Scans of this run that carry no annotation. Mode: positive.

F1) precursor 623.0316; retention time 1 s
289.930,"6" 331.943,"11" 351.950,"9" 393.962,"20" 413.971,"14"
415.965,"14" 455.982,"16" 457.975,"6" 475.990,"22" 477.986,"34"
540.004,"86" 541.007,"7" 558.015,"32" 623.032,"100"

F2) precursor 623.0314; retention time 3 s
289.931,"5" 331.943,"11" 351.950,"6" 353.946,"4" 393.964,"14"
413.971,"10" 415.966,"11" 455.983,"16" 475.989,"15" 477.985,"32"
540.004,"84" 541.008,"8" 558.017,"27" 623.032,"100"

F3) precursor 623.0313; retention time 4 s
289.932,"5" 331.944,"10" 351.949,"7" 393.963,"17" 413.970,"12"
415.966,"12" 455.983,"15" 457.982,"6" 475.989,"14" 477.986,"28"
540.005,"77" 541.007,"9" 558.014,"25" 623.032,"100"

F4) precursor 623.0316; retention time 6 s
329.945,"4" 331.941,"11" 351.954,"7" 393.962,"23" 413.971,"11"
415.964,"12" 455.983,"16" 457.981,"6" 475.990,"19" 477.985,"30"
540.003,"83" 541.008,"8" 558.013,"26" 623.032,"100"

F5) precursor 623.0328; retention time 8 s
289.931,"4" 331.943,"8" 351.951,"7" 393.963,"13" 413.971,"9"
415.968,"10" 455.983,"13" 457.980,"4" 475.992,"17" 477.985,"32"
540.004,"80" 541.007,"9" 558.014,"23" 623.032,"100"

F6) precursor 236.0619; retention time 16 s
104.078,"100" 105.081,"8" 118.059,"17" 119.062,"4" 148.987,"25"
162.019,"48" 164.017,"3" 177.044,"21" 236.062,"11"

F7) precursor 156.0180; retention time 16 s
68.016,"9" 81.012,"15" 82.021,"22" 83.029,"51" 93.013,"41"
95.030,"92" 96.036,"5" 110.043,"100" 111.045,"10" 138.032,"3"
139.062,"8" 154.109,"13" 156.019,"14"

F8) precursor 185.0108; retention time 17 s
70.030,"5" 82.034,"6" 86.064,"4" 95.029,"16" 98.954,"16"
104.078,"100" 105.080,"5" 123.029,"4" 123.052,"4" 124.972,"7"
137.053,"4" 138.075,"9" 139.057,"4" 142.056,"4"

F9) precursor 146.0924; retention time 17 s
84.012,"37" 84.048,"44" 85.052,"6" 87.012,"29" 88.016,"3"
102.025,"8" 129.050,"2" 130.023,"2" 144.077,"100" 146.093,"14"

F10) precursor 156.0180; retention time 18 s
67.006,"3" 68.015,"12" 81.013,"14" 82.020,"24" 83.028,"65"
84.015,"2" 93.013,"43" 95.030,"69" 96.032,"10" 110.042,"100"
111.046,"3" 112.025,"3" 156.019,"10"

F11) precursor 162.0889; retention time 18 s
60.046,"4" 84.012,"5" 84.996,"56" 85.999,"4" 98.030,"5"
101.031,"2" 102.061,"87" 103.009,"63" 104.014,"3" 160.075,"2"
160.109,"6" 162.089,"100"

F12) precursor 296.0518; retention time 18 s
86.065,"20" 87.011,"9" 104.040,"6" 104.077,"100" 116.042,"7"
117.979,"11" 118.058,"7" 130.023,"12" 144.077,"6" 147.052,"6"
161.971,"36" 168.127,"15" 184.041,"10" 236.973,"20"

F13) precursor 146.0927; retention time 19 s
84.012,"46" 84.049,"35" 85.053,"3" 87.013,"20" 102.026,"6"
130.024,"4" 144.077,"100" 146.092,"9"

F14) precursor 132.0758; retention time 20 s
58.032,"3" 69.036,"11" 70.032,"9" 84.012,"19" 84.049,"4"
85.017,"3" 86.065,"100" 87.067,"4" 111.993,"2" 132.075,"7"

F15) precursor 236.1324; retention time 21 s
84.012,"50" 86.028,"5" 86.064,"10" 93.003,"5" 108.016,"13"
110.032,"73" 118.058,"4" 130.024,"9" 132.076,"7" 146.035,"4"
175.065,"10" 176.049,"9" 222.057,"21" 236.132,"100"

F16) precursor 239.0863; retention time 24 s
84.013,"70" 92.018,"5" 93.003,"7" 108.016,"17" 110.032,"100"
111.035,"6" 130.024,"11" 134.034,"3" 146.036,"11" 175.065,"9"
176.049,"12" 196.076,"5" 222.058,"27" 223.061,"3"

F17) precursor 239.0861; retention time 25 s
84.013,"74" 84.049,"6" 93.003,"7" 108.016,"15" 110.032,"100"
111.035,"5" 128.023,"4" 130.024,"12" 136.050,"7" 146.036,"22"
175.065,"11" 176.048,"11" 196.078,"13" 222.058,"24"

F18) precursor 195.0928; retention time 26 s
81.001,"2" 86.029,"3" 108.016,"100" 109.019,"4" 110.031,"7"
136.014,"18" 149.083,"5" 178.065,"46" 179.068,"4" 195.093,"3"

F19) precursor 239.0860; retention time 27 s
84.013,"70" 84.049,"14" 95.030,"14" 108.016,"21" 110.032,"100"
128.081,"14" 130.023,"9" 136.051,"25" 146.035,"29" 176.050,"11"
181.075,"21" 195.093,"13" 196.077,"28" 222.057,"24"

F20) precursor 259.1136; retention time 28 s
73.990,"19" 84.013,"100" 84.048,"14" 84.997,"26" 86.065,"13"
104.078,"12" 124.973,"18" 130.023,"54" 130.060,"29" 138.066,"13"
150.067,"49" 168.080,"15" 196.077,"42" 242.085,"12"

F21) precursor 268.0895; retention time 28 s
98.030,"4" 103.024,"3" 108.016,"15" 119.008,"3" 120.053,"29"
121.056,"3" 136.015,"7" 136.036,"100" 137.020,"2" 137.039,"6"
137.082,"3" 166.064,"2" 178.065,"25" 179.068,"4"

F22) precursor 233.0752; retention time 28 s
84.013,"4" 96.015,"4" 114.027,"2" 120.017,"12" 121.015,"2"
136.050,"2" 146.036,"2" 170.038,"5" 172.053,"5" 187.066,"100"
188.069,"10" 215.063,"2" 216.047,"4" 233.075,"19"

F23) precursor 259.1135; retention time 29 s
73.991,"16" 84.013,"100" 84.997,"13" 86.065,"10" 104.078,"21"
124.973,"31" 130.024,"48" 130.060,"20" 138.066,"13" 150.067,"45"
156.079,"9" 168.080,"13" 184.052,"18" 196.077,"34"

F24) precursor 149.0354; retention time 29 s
77.006,"49" 78.010,"4" 79.022,"20" 84.012,"28" 91.023,"20"
93.040,"8" 95.019,"26" 102.016,"4" 103.025,"100" 104.029,"7"
105.015,"35" 107.019,"4" 130.023,"3" 135.003,"3"

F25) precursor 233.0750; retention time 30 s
96.014,"4" 114.026,"2" 120.017,"11" 136.050,"3" 146.036,"2"
160.052,"2" 170.038,"4" 172.053,"5" 187.066,"100" 188.069,"10"
216.048,"4" 233.075,"20"

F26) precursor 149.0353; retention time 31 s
77.006,"40" 78.010,"5" 79.022,"13" 84.012,"31" 91.024,"9"
93.014,"2" 93.040,"6" 95.019,"19" 102.017,"3" 103.025,"100"
104.029,"6" 105.016,"32" 107.020,"3"

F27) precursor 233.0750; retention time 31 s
96.014,"3" 114.027,"3" 120.017,"13" 121.014,"2" 136.050,"3"
160.053,"2" 170.038,"4" 172.053,"4" 187.066,"100" 188.069,"10"
216.047,"5" 233.075,"20"

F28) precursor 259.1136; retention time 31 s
73.991,"15" 84.012,"100" 84.997,"14" 86.065,"21" 98.954,"9"
104.078,"26" 124.973,"45" 130.024,"45" 130.060,"13" 150.067,"47"
156.078,"8" 166.033,"8" 184.052,"26" 196.077,"29"

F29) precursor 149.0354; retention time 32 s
77.006,"53" 78.011,"5" 79.022,"31" 84.012,"34" 85.017,"5"
91.023,"27" 93.040,"10" 95.018,"24" 102.019,"4" 103.025,"100"
104.027,"9" 105.015,"40" 107.019,"5" 130.025,"4"

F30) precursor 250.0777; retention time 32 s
103.025,"5" 119.008,"3" 120.053,"63" 121.057,"6" 131.023,"2"
136.036,"100" 137.038,"5" 166.063,"11"

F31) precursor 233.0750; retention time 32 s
84.997,"40" 86.000,"3" 96.014,"4" 120.017,"13" 121.014,"2"
136.050,"3" 144.077,"4" 170.038,"4" 172.054,"5" 173.058,"4"
187.066,"100" 188.069,"10" 216.047,"4" 233.075,"21"

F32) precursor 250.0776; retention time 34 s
103.025,"7" 119.008,"4" 120.053,"84" 121.057,"7" 131.022,"2"
136.036,"100" 137.038,"5" 166.064,"15"

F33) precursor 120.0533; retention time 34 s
65.004,"3" 77.006,"49" 78.010,"5" 91.023,"32" 92.026,"4"
93.038,"4" 95.019,"24" 102.018,"9" 103.025,"100" 104.029,"12"
105.016,"34" 106.017,"2" 118.037,"7" 120.053,"14"

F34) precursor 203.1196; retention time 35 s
70.030,"7" 84.012,"30" 86.065,"100" 88.008,"7" 95.031,"8"
98.067,"22" 102.025,"14" 114.027,"20" 116.043,"11" 132.076,"28"
142.025,"12" 158.094,"68" 159.042,"10" 159.098,"10"

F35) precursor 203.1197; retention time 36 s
82.033,"7" 84.012,"16" 84.995,"13" 86.065,"100" 98.067,"15"
102.024,"10" 114.027,"15" 124.049,"8" 132.075,"31" 138.067,"9"
142.025,"9" 157.110,"6" 158.094,"58" 159.096,"8"

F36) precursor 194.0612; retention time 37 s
84.997,"41" 93.004,"12" 108.016,"100" 109.022,"14" 110.031,"88"
120.017,"43" 121.013,"11" 133.026,"24" 134.034,"26" 136.013,"14"
148.051,"26" 176.050,"44" 178.065,"33" 194.061,"18"

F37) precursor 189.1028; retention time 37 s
84.013,"11" 84.048,"10" 86.065,"100" 87.069,"4" 110.040,"4"
115.026,"3" 132.075,"19" 143.092,"3" 144.056,"3" 145.050,"6"
146.036,"3" 149.080,"3" 173.052,"7" 187.065,"25"

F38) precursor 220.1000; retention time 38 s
86.065,"28" 90.024,"36" 95.019,"33" 97.994,"53" 120.053,"47"
124.049,"100" 130.039,"16" 137.081,"45" 142.061,"34" 172.053,"24"
173.061,"79" 184.076,"20" 202.087,"31" 218.064,"57"

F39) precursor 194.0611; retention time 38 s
84.997,"46" 93.004,"13" 106.035,"11" 108.016,"56" 110.032,"100"
120.017,"48" 121.013,"12" 133.027,"18" 134.034,"27" 146.036,"10"
148.052,"26" 176.049,"56" 178.065,"23" 194.061,"13"

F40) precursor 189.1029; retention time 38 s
84.013,"3" 84.048,"6" 86.065,"55" 93.015,"5" 115.027,"5"
132.041,"3" 132.075,"16" 143.048,"5" 144.045,"3" 159.069,"22"
169.055,"5" 170.036,"4" 173.052,"3" 187.066,"100"

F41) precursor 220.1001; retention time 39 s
69.995,"14" 90.024,"39" 95.019,"26" 97.994,"52" 113.031,"17"
120.054,"51" 124.048,"100" 137.082,"65" 142.061,"26" 172.054,"15"
173.062,"71" 184.076,"30" 202.087,"30" 218.063,"47"

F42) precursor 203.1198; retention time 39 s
84.012,"19" 86.065,"100" 87.068,"5" 95.020,"5" 116.043,"5"
124.050,"5" 130.024,"11" 132.076,"33" 138.067,"8" 139.051,"5"
140.047,"5" 158.093,"12" 159.045,"7" 201.082,"5"

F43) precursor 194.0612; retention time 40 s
84.997,"38" 93.002,"12" 106.038,"11" 108.016,"44" 110.031,"100"
120.017,"60" 121.013,"15" 133.027,"16" 134.035,"26" 146.036,"10"
148.052,"28" 176.049,"47" 178.065,"16" 194.062,"11"

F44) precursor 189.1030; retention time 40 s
84.050,"2" 86.065,"26" 95.029,"2" 115.027,"2" 120.018,"2"
132.043,"3" 132.075,"3" 142.039,"2" 143.047,"3" 158.061,"4"
159.068,"17" 169.054,"5" 187.066,"100"

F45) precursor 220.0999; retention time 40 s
90.024,"33" 95.019,"36" 97.993,"56" 103.025,"23" 113.031,"14"
120.054,"96" 124.048,"91" 137.081,"100" 142.061,"37" 172.055,"19"
173.061,"71" 184.076,"24" 202.087,"25" 218.064,"45"

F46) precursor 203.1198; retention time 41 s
82.033,"4" 84.013,"14" 84.998,"5" 86.028,"5" 86.065,"100"
87.068,"6" 102.026,"5" 110.030,"6" 124.050,"5" 130.024,"16"
132.076,"38" 134.037,"5" 140.080,"5" 158.096,"6"

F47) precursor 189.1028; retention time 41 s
86.065,"15" 95.030,"4" 115.026,"2" 132.044,"2" 132.076,"3"
142.040,"3" 158.060,"4" 159.068,"16" 160.071,"2" 169.053,"3"
187.066,"100"

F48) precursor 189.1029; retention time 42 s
86.065,"9" 93.013,"2" 95.030,"3" 115.026,"3" 120.018,"2"
132.042,"3" 158.059,"4" 159.069,"16" 169.053,"3" 187.066,"100"

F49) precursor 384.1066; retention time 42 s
120.053,"3" 136.036,"12" 162.055,"22" 163.057,"2" 188.036,"13"
192.032,"14" 206.048,"8" 234.045,"15" 252.057,"100" 253.060,"11"
283.094,"3" 351.123,"2" 384.106,"3"

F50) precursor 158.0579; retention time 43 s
68.999,"77" 70.032,"18" 82.023,"17" 83.028,"81" 84.049,"46"
91.023,"27" 110.043,"78" 112.047,"100" 115.027,"27" 117.030,"72"
130.037,"20" 132.055,"92" 142.039,"23" 144.021,"62"

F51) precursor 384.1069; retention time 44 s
120.053,"5" 136.036,"14" 148.037,"2" 162.055,"25" 188.036,"15"
192.031,"16" 206.047,"10" 234.045,"16" 252.057,"100" 253.060,"12"
283.093,"3" 351.123,"3" 369.137,"3" 384.108,"3"

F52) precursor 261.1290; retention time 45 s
84.013,"31" 86.065,"28" 102.025,"11" 108.016,"5" 132.075,"21"
171.033,"7" 173.049,"4" 178.064,"8" 197.110,"12" 199.031,"10"
217.043,"100" 218.047,"10" 219.058,"31" 235.055,"13"

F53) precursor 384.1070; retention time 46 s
120.053,"4" 136.036,"14" 162.055,"22" 163.057,"3" 188.036,"13"
192.032,"14" 206.048,"9" 234.045,"16" 252.057,"100" 253.060,"11"
283.094,"9" 351.124,"7" 369.135,"6" 384.106,"3"

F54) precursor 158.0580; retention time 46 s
68.999,"54" 69.038,"7" 70.031,"7" 83.029,"9" 84.048,"10"
95.054,"7" 98.029,"12" 110.043,"29" 112.047,"100" 115.026,"8"
117.029,"8" 120.030,"6" 130.038,"19" 132.055,"10"

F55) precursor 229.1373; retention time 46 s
70.031,"14" 84.048,"4" 84.997,"100" 86.065,"16" 116.043,"15"
133.026,"6" 144.077,"9" 145.052,"2" 173.059,"6"

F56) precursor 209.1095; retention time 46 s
149.083,"100" 150.087,"7" 163.101,"6" 191.097,"17" 209.109,"11"

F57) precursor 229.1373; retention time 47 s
69.036,"5" 70.031,"33" 84.047,"3" 84.997,"100" 86.065,"46"
109.011,"5" 116.043,"42" 129.052,"3" 133.027,"7" 144.078,"12"
170.038,"3" 173.058,"5" 213.067,"4" 229.139,"3"

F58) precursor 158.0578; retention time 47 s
68.999,"87" 70.033,"9" 83.026,"23" 84.049,"19" 93.016,"15"
95.020,"15" 110.042,"30" 112.047,"100" 113.051,"9" 115.027,"12"
117.029,"21" 130.041,"10" 142.040,"9" 158.059,"20"

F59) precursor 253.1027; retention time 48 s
95.029,"4" 103.025,"5" 120.053,"100" 121.057,"5" 131.023,"3"
132.055,"4" 144.057,"3" 164.048,"3" 166.063,"18" 167.066,"3"
178.066,"5" 192.083,"3" 209.110,"14" 210.095,"4"

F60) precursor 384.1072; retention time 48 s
116.042,"10" 136.036,"20" 156.053,"9" 162.054,"22" 188.039,"14"
192.032,"16" 206.051,"10" 229.135,"8" 234.045,"14" 252.057,"100"
253.063,"13" 283.093,"20" 351.124,"19" 369.136,"17"

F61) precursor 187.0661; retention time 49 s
91.023,"5" 115.026,"12" 117.030,"5" 118.038,"24" 132.043,"3"
142.040,"8" 143.048,"17" 144.054,"8" 146.035,"11" 158.061,"4"
159.068,"16" 169.054,"3" 170.038,"5" 187.066,"100"

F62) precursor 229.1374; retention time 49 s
69.036,"12" 70.031,"65" 71.033,"3" 72.046,"18" 84.012,"3"
84.048,"5" 84.997,"25" 86.065,"65" 109.011,"4" 116.043,"100"
117.046,"3" 129.076,"5" 133.027,"10" 213.050,"4"

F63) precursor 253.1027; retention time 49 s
95.029,"6" 103.025,"4" 107.019,"3" 120.053,"100" 121.056,"11"
124.012,"3" 160.053,"3" 162.067,"4" 164.048,"3" 166.063,"17"
178.065,"6" 192.082,"4" 209.110,"17" 210.094,"3"

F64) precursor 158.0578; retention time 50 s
69.000,"11" 103.026,"6" 105.040,"8" 115.026,"65" 116.022,"10"
117.029,"78" 118.034,"8" 130.039,"100" 131.044,"8" 132.054,"80"
140.024,"8" 142.040,"36" 143.047,"10" 158.060,"15"

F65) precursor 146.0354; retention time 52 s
65.004,"4" 89.007,"6" 90.015,"7" 91.023,"100" 92.026,"8"
115.026,"25" 116.029,"9" 117.030,"81" 118.037,"69" 119.040,"6"
128.024,"6" 142.040,"4" 143.048,"42" 144.055,"43"

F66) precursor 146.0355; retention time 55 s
89.008,"6" 90.015,"9" 91.023,"100" 92.027,"8" 115.026,"28"
116.030,"11" 117.030,"90" 118.037,"83" 119.041,"7" 127.027,"4"
128.025,"5" 142.039,"6" 143.048,"42" 144.055,"49"

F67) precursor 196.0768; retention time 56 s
91.023,"17" 103.025,"10" 105.041,"13" 107.020,"13" 108.027,"9"
118.013,"12" 118.038,"65" 119.045,"16" 121.038,"45" 123.053,"8"
133.039,"27" 135.042,"29" 137.034,"10" 150.067,"100"

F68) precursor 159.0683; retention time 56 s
103.025,"7" 105.041,"10" 115.027,"70" 116.025,"12" 117.030,"100"
118.033,"11" 130.039,"93" 131.045,"11" 132.055,"70" 133.058,"6"
140.024,"11" 142.040,"27" 143.046,"10" 159.067,"17"

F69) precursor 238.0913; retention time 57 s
103.025,"11" 105.041,"20" 107.021,"4" 115.026,"5" 117.030,"12"
119.046,"5" 120.053,"35" 121.056,"4" 130.039,"15" 132.055,"100"
133.058,"8" 135.055,"5" 166.064,"4" 192.081,"30"

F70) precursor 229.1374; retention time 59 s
69.035,"3" 70.031,"24" 72.046,"4" 84.012,"4" 84.997,"3"
86.065,"36" 116.043,"100" 117.047,"4" 120.016,"3" 138.066,"4"
185.050,"7" 196.087,"6" 202.078,"40" 203.081,"6"

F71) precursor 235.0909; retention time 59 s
98.030,"31" 105.041,"22" 108.015,"28" 117.030,"16" 120.017,"60"
120.053,"75" 132.054,"85" 159.045,"84" 172.054,"55" 189.082,"17"
190.066,"100" 192.081,"22" 218.063,"45" 235.091,"32"

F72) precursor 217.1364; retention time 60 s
86.029,"12" 86.065,"22" 93.040,"8" 98.029,"43" 98.946,"6"
103.025,"7" 107.020,"5" 125.069,"24" 135.052,"11" 148.051,"7"
154.099,"100" 171.069,"13" 175.064,"10" 200.109,"32"

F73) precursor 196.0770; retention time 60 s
91.023,"17" 103.025,"12" 105.041,"11" 107.020,"15" 108.028,"12"
118.014,"15" 118.037,"63" 119.044,"16" 121.037,"44" 133.039,"30"
135.042,"29" 137.034,"11" 150.067,"100" 161.037,"9"

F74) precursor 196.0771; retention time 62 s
91.023,"18" 103.025,"11" 105.040,"10" 107.021,"14" 108.027,"8"
118.014,"15" 118.038,"63" 119.044,"15" 121.038,"50" 133.039,"31"
135.042,"29" 137.035,"10" 150.067,"100" 161.037,"7"

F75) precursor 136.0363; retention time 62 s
91.024,"3" 91.994,"18" 94.010,"3" 109.022,"4" 119.008,"100"
120.009,"9" 136.037,"60"

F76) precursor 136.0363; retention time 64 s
64.977,"3" 66.994,"4" 91.994,"16" 94.010,"6" 109.022,"8"
119.008,"100" 120.010,"10" 136.036,"56"

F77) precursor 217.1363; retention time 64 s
86.029,"17" 86.064,"20" 91.023,"13" 98.030,"76" 112.047,"12"
125.069,"25" 133.026,"21" 134.034,"18" 135.056,"19" 146.037,"12"
154.099,"100" 160.052,"15" 189.082,"12" 200.109,"49"

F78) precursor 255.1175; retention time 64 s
86.065,"6" 95.030,"23" 96.014,"5" 124.012,"12" 124.971,"5"
141.040,"14" 174.071,"4" 191.014,"4" 192.082,"7" 209.110,"100"
210.114,"14" 239.062,"10" 241.068,"6" 255.117,"49"

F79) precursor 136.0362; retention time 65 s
64.980,"4" 66.995,"3" 91.020,"3" 91.993,"21" 94.009,"7"
109.023,"2" 119.008,"100" 120.011,"6" 136.036,"53"

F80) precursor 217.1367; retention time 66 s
79.022,"11" 84.050,"11" 86.029,"21" 86.064,"16" 93.039,"12"
98.030,"100" 107.056,"15" 112.048,"22" 125.069,"47" 133.026,"13"
147.041,"11" 154.098,"87" 160.051,"34" 200.108,"66"

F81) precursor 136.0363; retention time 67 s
64.973,"3" 65.004,"2" 82.007,"4" 91.021,"3" 91.994,"19"
94.008,"4" 109.022,"5" 119.008,"100" 120.008,"3" 136.036,"56"

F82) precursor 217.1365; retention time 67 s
86.029,"14" 86.064,"16" 91.022,"9" 98.030,"71" 107.020,"10"
112.047,"14" 125.070,"25" 135.054,"15" 146.036,"9" 154.099,"100"
155.102,"8" 160.054,"9" 174.068,"9" 200.108,"51"

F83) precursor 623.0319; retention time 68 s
331.944,"10" 351.949,"7" 393.964,"15" 413.968,"10" 415.967,"13"
455.982,"15" 457.978,"6" 475.992,"14" 477.982,"30" 478.984,"4"
540.004,"80" 541.003,"9" 558.015,"28" 623.031,"100"

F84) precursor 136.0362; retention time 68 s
64.980,"5" 91.023,"8" 91.993,"21" 94.009,"7" 119.008,"100"
136.036,"57"

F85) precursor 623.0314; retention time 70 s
331.944,"8" 351.952,"7" 353.943,"5" 393.964,"18" 413.969,"12"
415.966,"9" 455.982,"14" 457.977,"5" 475.988,"18" 477.985,"31"
540.003,"88" 541.005,"9" 558.016,"28" 623.031,"100"

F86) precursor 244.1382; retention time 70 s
83.018,"11" 84.049,"13" 84.997,"100" 110.033,"11" 130.038,"12"
144.078,"11" 162.033,"12" 170.037,"12" 180.043,"13" 185.058,"21"
201.083,"13" 208.039,"11" 227.063,"11" 244.137,"11"

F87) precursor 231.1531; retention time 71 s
70.031,"40" 72.047,"85" 84.048,"5" 84.996,"5" 86.065,"52"
116.043,"100" 117.045,"9" 120.016,"7" 124.049,"6" 132.076,"6"
152.046,"9" 170.061,"7" 173.058,"5" 202.080,"14"

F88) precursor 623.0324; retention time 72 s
331.944,"9" 351.949,"5" 353.947,"4" 393.965,"17" 413.973,"8"
415.963,"9" 455.981,"17" 457.980,"4" 475.987,"19" 477.984,"34"
540.005,"79" 541.005,"10" 558.014,"25" 623.032,"100"

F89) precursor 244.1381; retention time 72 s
83.016,"10" 84.049,"11" 84.997,"100" 105.041,"14" 127.006,"10"
144.079,"11" 160.054,"10" 180.046,"10" 185.059,"10" 199.125,"13"
201.084,"11" 208.040,"12" 227.065,"11" 244.136,"11"

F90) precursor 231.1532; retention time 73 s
70.031,"29" 72.047,"100" 86.065,"46" 109.037,"6" 116.043,"79"
117.048,"6" 120.019,"7" 129.078,"6" 132.077,"8" 146.039,"7"
152.045,"6" 170.035,"6" 187.068,"9" 202.076,"12"

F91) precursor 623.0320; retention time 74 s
331.944,"10" 351.949,"6" 353.943,"5" 393.962,"16" 413.972,"10"
415.967,"12" 455.983,"17" 457.981,"4" 475.990,"18" 477.984,"34"
540.004,"79" 541.009,"7" 558.013,"26" 623.032,"100"

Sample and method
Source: Chlorophyllum olivieri
MS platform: impact HD
Extract: methanol
Setting: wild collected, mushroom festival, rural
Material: mushroom fruiting body tissue
Dataset: Mount Pisgah Mushrooms 2019 Samples
